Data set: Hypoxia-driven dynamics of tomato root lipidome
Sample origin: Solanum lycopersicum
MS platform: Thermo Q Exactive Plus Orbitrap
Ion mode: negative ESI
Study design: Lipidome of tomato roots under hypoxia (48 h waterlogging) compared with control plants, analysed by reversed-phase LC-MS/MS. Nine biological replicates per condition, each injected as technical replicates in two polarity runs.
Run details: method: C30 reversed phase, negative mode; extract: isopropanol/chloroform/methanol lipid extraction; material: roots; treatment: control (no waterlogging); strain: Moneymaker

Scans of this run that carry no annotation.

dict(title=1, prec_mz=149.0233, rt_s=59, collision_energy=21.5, ms2=[(149.0233, 100), (121.0281, 78), (120.9535, 4), (122.0313, 2)])

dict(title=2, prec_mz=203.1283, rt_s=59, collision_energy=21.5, ms2=[(171.1016, 100), (203.1284, 14), (172.0394, 8), (145.0495, 5), (118.9295, 4), (172.1053, 3), (59.0123, 3), (87.0072, 3), (129.0547, 2), (185.0817, 2), (115.0027, 2)])

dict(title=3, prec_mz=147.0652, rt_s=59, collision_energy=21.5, ms2=[(147.0652, 100), (89.0229, 30), (71.0487, 15), (90.9320, 10), (117.9176, 8), (71.0123, 8), (87.0074, 7), (59.0122, 6), (91.9298, 6), (102.9309, 4), (73.0281, 3)])

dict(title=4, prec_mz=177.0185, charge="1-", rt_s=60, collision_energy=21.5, ms2=[(177.0184, 100), (162.0314, 58), (92.9265, 6), (133.0648, 5), (133.0285, 3), (71.0921, 2), (163.0349, 2), (134.0598, 2), (115.0194, 1), (71.0959, 1)])

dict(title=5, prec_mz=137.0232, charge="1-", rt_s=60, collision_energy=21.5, ms2=[(137.0231, 100), (93.0330, 2), (93.0444, 1), (108.0202, 1), (109.0282, 1)])

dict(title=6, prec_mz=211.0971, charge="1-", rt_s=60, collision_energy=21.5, ms2=[(167.1067, 100), (211.0969, 46), (193.0863, 3), (168.1106, 3)])

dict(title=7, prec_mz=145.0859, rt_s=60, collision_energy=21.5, ms2=[(145.0858, 100), (115.9193, 76), (99.0800, 69), (101.0593, 58), (100.9321, 33), (83.0487, 10), (59.0123, 9), (116.9194, 7), (101.9321, 5), (115.0750, 5), (99.9243, 4), (116.9272, 4), (127.0495, 3), (128.0340, 3), (115.0022, 3), (127.0756, 2), (99.0435, 2), (87.0437, 2), (87.0071, 2), (143.0701, 2), (100.0834, 2), (127.0027, 2)])

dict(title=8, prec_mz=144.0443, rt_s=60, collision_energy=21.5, ms2=[(144.0443, 100), (115.9193, 14), (100.9322, 5), (101.0593, 5), (99.0800, 5), (83.0484, 1), (59.0124, 1)])

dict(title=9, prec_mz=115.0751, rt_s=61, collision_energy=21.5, ms2=[(115.0751, 100), (99.9243, 95), (99.0437, 22), (68.9942, 21), (70.0206, 19), (71.0487, 14), (97.9300, 6), (71.0121, 4), (59.0124, 3), (58.0045, 3), (57.0232, 2)])

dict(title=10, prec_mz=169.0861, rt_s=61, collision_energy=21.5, ms2=[(125.0958, 100), (169.0860, 48), (71.0487, 5), (69.9302, 5), (97.0644, 4), (125.0600, 3), (83.0487, 2), (126.0992, 2)])

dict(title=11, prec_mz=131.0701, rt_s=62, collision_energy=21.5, ms2=[(131.0701, 100), (85.0644, 40), (115.9193, 27), (69.0686, 26), (87.0436, 17), (113.9248, 16), (99.9244, 12), (59.0123, 10), (100.9321, 8), (101.0594, 3), (116.9194, 3), (113.0594, 3), (103.0752, 2), (116.9273, 2), (102.9873, 2), (129.0544, 2), (113.0233, 1), (58.9815, 1)])

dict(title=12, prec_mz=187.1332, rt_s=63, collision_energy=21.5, ms2=[(187.1328, 100), (125.0958, 72), (143.1065, 11), (169.0859, 11), (129.0543, 8), (169.1224, 7), (70.0920, 4), (59.0123, 4), (141.0909, 3), (129.0907, 3), (126.0992, 2), (115.0748, 2), (141.1274, 2), (101.0593, 2), (71.0123, 2), (85.0641, 2), (143.1434, 2), (87.0435, 1)])

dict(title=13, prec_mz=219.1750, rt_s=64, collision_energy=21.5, ms2=[(219.1749, 100), (129.0180, 18), (99.0072, 10), (111.0072, 5), (85.0279, 4), (57.0330, 4), (173.0077, 4), (70.9831, 3), (112.9860, 2), (173.1172, 2), (71.0123, 1), (175.0756, 1), (163.0322, 1), (73.0279, 1), (191.1182, 1), (83.0121, 1), (59.0123, 1), (159.8929, 1), (142.9973, 1), (186.8875, 1), (175.1119, 1), (187.8872, 1)])

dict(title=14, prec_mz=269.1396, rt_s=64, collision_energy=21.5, ms2=[(269.1363, 100), (225.1492, 58), (72.9916, 30), (207.1382, 9), (185.0807, 7), (129.0545, 7), (165.0908, 6), (251.1278, 5), (251.1649, 4), (181.1587, 4), (223.1333, 4), (225.1854, 4), (233.0658, 4), (62.9625, 4), (155.0699, 4), (211.1334, 3), (59.0122, 3), (197.1541, 3), (129.0175, 3), (195.1386, 3), (99.0074, 3), (57.0330, 2)])

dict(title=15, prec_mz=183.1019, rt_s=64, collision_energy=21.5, ms2=[(183.1017, 100), (139.1117, 40), (112.9842, 28), (111.0800, 10), (139.0752, 9), (57.0331, 8), (121.1009, 4), (68.9941, 4), (137.8913, 3), (136.8932, 3), (125.8915, 3), (139.9069, 3), (59.0123, 3), (137.0956, 2), (138.8690, 2), (140.1070, 2), (95.9170, 2), (71.0486, 2), (169.0008, 2), (123.0799, 2), (165.0918, 2), (155.1063, 1)])

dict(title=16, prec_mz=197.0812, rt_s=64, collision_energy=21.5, ms2=[(153.0909, 100), (197.0810, 33), (112.9843, 15), (153.1269, 14), (94.9250, 13), (125.0957, 10), (150.9153, 8), (165.0184, 6), (101.0593, 5), (183.0162, 3), (109.0644, 3), (57.0330, 3), (154.0943, 3), (106.9251, 2)])

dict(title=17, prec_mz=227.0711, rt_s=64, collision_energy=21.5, ms2=[(227.0707, 100), (183.1382, 38), (181.0860, 24), (209.1178, 16), (183.1021, 12), (199.1333, 11), (121.0283, 7), (139.1115, 7), (165.1273, 7), (72.9915, 6), (112.9840, 5), (101.0591, 4), (209.0818, 3), (93.0331, 3), (165.0908, 3), (158.9752, 3), (125.0592, 2), (87.0071, 2), (59.0123, 2), (115.9189, 2), (127.0387, 2), (153.0905, 1)])

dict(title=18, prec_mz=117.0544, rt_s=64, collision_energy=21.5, ms2=[(99.9243, 100), (100.9244, 21), (73.0280, 16), (117.0541, 10), (59.0123, 8), (71.0486, 5)])

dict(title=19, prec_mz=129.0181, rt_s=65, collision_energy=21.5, ms2=[(85.0281, 100), (99.9243, 79), (57.0329, 61), (129.0181, 48), (67.0175, 43), (101.0593, 39), (85.0643, 38), (111.0431, 27), (113.0467, 26), (60.9359, 26)])

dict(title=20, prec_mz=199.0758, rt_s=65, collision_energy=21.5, ms2=[(199.0757, 100), (93.0330, 41), (155.1066, 38), (110.9415, 3), (137.0962, 3), (101.0592, 2), (181.0863, 1), (142.0619, 1), (96.9246, 1)])

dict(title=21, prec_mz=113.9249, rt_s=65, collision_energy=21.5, ms2=[(113.9248, 100), (68.9942, 44), (69.9976, 40), (97.9298, 10), (112.1526, 1), (83.9619, 1)])

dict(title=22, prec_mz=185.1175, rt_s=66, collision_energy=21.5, ms2=[(141.0909, 100), (185.1169, 51), (99.0799, 5), (111.0073, 4), (87.0073, 4), (123.0803, 3), (84.0201, 3), (153.0546, 3), (142.0942, 3), (141.1272, 2), (113.0958, 2), (59.0123, 2), (97.0644, 2), (156.8936, 2)])

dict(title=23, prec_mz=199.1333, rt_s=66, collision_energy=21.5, ms2=[(93.0331, 100), (199.1332, 95), (155.1066, 68), (110.9416, 6), (101.0593, 6), (137.0957, 3), (94.0364, 2), (142.0624, 2), (156.1100, 2)])

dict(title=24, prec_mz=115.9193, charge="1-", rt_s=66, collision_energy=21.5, ms2=[(115.9193, 100), (99.9243, 10), (70.8070, 2)])

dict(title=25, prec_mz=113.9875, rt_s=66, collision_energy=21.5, ms2=[(68.9942, 100), (69.9976, 82), (97.9298, 30), (113.9874, 21), (106.0848, 3), (70.0279, 3)])

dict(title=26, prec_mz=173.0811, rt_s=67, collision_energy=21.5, ms2=[(59.0123, 100), (173.0813, 55), (127.1115, 42), (111.0801, 19), (155.1066, 8), (57.0331, 6), (129.0907, 5), (115.9191, 5), (143.1064, 5), (116.9272, 5), (99.0072, 5), (71.0122, 4), (99.9243, 3), (73.0278, 3), (87.0435, 3), (171.1016, 3), (112.9865, 2)])

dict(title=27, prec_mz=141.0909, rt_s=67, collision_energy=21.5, ms2=[(141.0909, 100), (99.0801, 4), (50.0186, 1), (97.0644, 1)])

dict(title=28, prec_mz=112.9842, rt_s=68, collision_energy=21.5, ms2=[(68.9942, 100), (112.9842, 9)])

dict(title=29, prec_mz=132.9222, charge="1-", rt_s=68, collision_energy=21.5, ms2=[(115.9193, 100), (132.9221, 18), (100.9322, 7), (116.9195, 4)])

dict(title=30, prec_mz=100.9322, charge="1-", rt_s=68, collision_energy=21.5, ms2=[(100.9321, 100), (99.9243, 32), (100.9246, 30), (101.0595, 4)])

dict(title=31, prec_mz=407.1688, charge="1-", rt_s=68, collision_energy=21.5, ms2=[(112.9842, 100), (68.9942, 8)])

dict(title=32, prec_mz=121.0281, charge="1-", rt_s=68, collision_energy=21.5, ms2=[(121.0281, 100), (94.0282, 1), (93.0327, 1), (108.0203, 1)])

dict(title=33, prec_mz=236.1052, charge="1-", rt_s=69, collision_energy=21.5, ms2=[(236.1050, 100), (192.1153, 2), (218.0950, 1), (221.1495, 1)])

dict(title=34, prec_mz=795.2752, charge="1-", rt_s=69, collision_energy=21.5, ms2=[(158.9744, 100), (115.9193, 56), (100.9321, 19)])

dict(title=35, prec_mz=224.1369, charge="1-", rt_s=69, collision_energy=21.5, ms2=[(224.1370, 100), (196.1419, 9), (167.0660, 2), (164.8946, 1), (166.0627, 1), (192.8903, 1), (117.1192, 1), (72.0305, 1), (58.9471, 1)])

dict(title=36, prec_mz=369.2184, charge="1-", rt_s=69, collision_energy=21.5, ms2=[(112.9844, 100), (295.1816, 72), (323.1851, 42), (313.1874, 31), (168.9885, 30), (233.1653, 29), (138.8176, 26), (130.9263, 25), (81.8960, 24), (267.0373, 23)])

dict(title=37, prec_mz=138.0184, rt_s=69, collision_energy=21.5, ms2=[(138.0181, 100), (108.0201, 11), (121.1106, 3)])

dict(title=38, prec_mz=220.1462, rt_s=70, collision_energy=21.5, ms2=[(220.1463, 100), (71.0487, 2), (177.0913, 2), (121.0280, 1), (134.0359, 1), (149.0960, 1), (69.0331, 1)])

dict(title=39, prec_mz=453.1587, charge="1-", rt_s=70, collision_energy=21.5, ms2=[(158.9744, 100), (115.9194, 37), (100.9320, 17), (112.9841, 5), (160.8915, 3)])

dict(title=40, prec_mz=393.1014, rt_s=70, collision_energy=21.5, ms2=[(393.1012, 100), (171.9459, 14), (116.9271, 4), (320.0723, 4), (99.9243, 3), (336.0307, 2), (375.0908, 2), (172.9545, 2), (100.9243, 1), (115.9191, 1), (337.0390, 1)])

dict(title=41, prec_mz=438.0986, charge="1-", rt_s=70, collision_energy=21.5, ms2=[(393.1011, 100), (144.9223, 84), (115.9193, 51), (100.9322, 23), (358.0878, 23), (99.9244, 21), (116.9271, 19), (171.9461, 8), (320.0723, 5), (314.0981, 4), (145.9303, 4), (112.9844, 2)])

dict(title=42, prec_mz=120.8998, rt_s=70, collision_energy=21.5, ms2=[(70.0163, 100), (120.9003, 48)])

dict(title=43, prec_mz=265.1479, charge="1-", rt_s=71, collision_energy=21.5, ms2=[(265.1478, 100), (96.9583, 1)])

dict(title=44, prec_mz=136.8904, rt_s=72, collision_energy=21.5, ms2=[(136.8905, 100), (93.0331, 2)])

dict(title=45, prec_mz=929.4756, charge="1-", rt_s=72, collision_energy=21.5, ms2=[(293.1759, 100), (236.1050, 64), (221.1540, 29), (265.1476, 23), (71.0120, 3), (236.1293, 2), (571.3234, 2), (203.9440, 2)])

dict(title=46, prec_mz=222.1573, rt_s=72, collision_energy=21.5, ms2=[(222.1576, 100), (195.1383, 3), (166.0622, 1), (190.8878, 1), (189.8877, 1), (162.8922, 1), (135.0392, 1), (208.1414, 1), (178.0944, 1), (162.8381, 1)])

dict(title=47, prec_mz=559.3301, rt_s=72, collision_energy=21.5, ms2=[(265.1477, 100)])

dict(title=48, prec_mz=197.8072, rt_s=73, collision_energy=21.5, ms2=[(197.8072, 100), (162.8380, 24), (160.8410, 10), (153.1270, 1)])

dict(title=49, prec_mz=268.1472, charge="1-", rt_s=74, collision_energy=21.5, ms2=[(268.1461, 100), (224.1732, 16), (142.0942, 5), (141.0909, 4), (59.0123, 3), (98.9542, 1), (223.1682, 1), (101.0588, 1), (211.0914, 1), (223.1330, 1), (221.8402, 1), (81.9520, 1)])

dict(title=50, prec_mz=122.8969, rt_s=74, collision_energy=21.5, ms2=[(95.0123, 100)])

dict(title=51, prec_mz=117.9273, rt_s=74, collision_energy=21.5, ms2=[(117.9272, 100), (99.9243, 44), (100.9243, 10), (101.9227, 5), (101.9284, 1)])

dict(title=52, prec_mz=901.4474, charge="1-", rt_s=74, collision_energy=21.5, ms2=[(265.1478, 100)])

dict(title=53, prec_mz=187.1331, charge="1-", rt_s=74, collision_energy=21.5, ms2=[(187.1330, 100), (125.0958, 20), (141.1272, 17), (59.0123, 5), (143.1066, 2), (169.1222, 1), (158.8920, 1), (143.8978, 1), (129.0541, 1), (169.0864, 1), (113.9245, 1), (73.0279, 1), (159.8931, 1), (142.8967, 1), (126.0990, 1), (87.0438, 1), (157.1226, 1), (143.0703, 1), (99.9243, 1), (101.0593, 1), (129.0908, 1), (115.9190, 1)])

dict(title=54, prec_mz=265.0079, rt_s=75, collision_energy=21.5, ms2=[(96.9584, 100)])

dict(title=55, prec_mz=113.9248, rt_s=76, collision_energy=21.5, ms2=[(113.9248, 100), (68.9942, 26), (69.9976, 23), (97.9298, 13)])

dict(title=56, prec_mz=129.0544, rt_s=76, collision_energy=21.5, ms2=[(69.9589, 100), (129.0544, 49), (99.9243, 39), (85.0281, 35), (84.9835, 11), (101.0228, 11)])

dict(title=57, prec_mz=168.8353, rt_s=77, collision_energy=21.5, ms2=[(168.8352, 100), (125.0958, 68), (134.8930, 6), (134.8641, 4), (71.0485, 3), (125.0594, 3)])

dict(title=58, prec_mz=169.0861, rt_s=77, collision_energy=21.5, ms2=[(125.0958, 100), (169.0859, 34), (134.8932, 20), (134.8643, 16), (132.8665, 5), (71.0486, 5), (126.0995, 3), (97.0640, 2), (125.0597, 2)])

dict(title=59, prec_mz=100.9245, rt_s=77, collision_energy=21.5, ms2=[(100.9321, 100), (99.9243, 34), (100.9246, 31), (101.0593, 1), (100.8980, 1), (100.9629, 1)])

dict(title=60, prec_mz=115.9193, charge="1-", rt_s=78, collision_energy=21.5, ms2=[(115.9193, 100), (99.9243, 12)])
